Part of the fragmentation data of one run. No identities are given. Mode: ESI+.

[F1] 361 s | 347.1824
mz,intensity
347.182,691
330.155,138
119.994,115
88.022,999

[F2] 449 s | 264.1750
mz,intensity
264.175,597
219.174,315
135.080,999
130.159,699

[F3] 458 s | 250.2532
mz,intensity
250.253,999
235.137,12
232.206,11
221.120,6
205.159,20
177.128,10
123.117,10
109.101,11
95.086,14
81.070,15

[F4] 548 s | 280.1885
mz,intensity
280.186,999
262.087,6
128.106,6
95.085,6
81.070,6

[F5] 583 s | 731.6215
mz,intensity
348.326,244
219.174,999
130.159,142

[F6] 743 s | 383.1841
mz,intensity
383.183,999
156.102,33
142.938,286

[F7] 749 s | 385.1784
mz,intensity
385.178,999
324.326,658
247.017,21
182.968,20

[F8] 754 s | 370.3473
mz,intensity
370.347,999
325.330,179
324.327,16
142.159,8

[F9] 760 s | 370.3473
mz,intensity
370.347,999
325.330,198
324.326,22

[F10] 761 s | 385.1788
mz,intensity
385.178,999
383.386,10
381.745,11
324.326,310

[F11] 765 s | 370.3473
mz,intensity
370.347,999
325.329,240
324.326,38

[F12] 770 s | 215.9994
mz,intensity
173.989,704
87.977,999

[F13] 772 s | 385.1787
mz,intensity
385.178,999
352.193,15
324.326,304
314.930,12

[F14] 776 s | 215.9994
mz,intensity
173.989,572
87.977,999

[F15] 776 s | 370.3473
mz,intensity
370.347,999
325.329,370
324.326,36

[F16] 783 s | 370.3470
mz,intensity
370.346,999
325.329,376
324.325,38

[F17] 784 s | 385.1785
mz,intensity
385.178,999
324.326,329
248.754,11
106.895,10

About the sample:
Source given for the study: environmental samples
Instrument: Q Exactive
Preparation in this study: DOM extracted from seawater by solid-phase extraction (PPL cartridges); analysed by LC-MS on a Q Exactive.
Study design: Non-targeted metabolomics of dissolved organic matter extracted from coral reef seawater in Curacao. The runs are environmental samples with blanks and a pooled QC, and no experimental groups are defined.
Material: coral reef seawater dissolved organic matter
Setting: coral reef
Extract: solid-phase extraction (PPL)
Method: Q Exactive LC-MS
Data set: DOM - Curacao Coral Reef
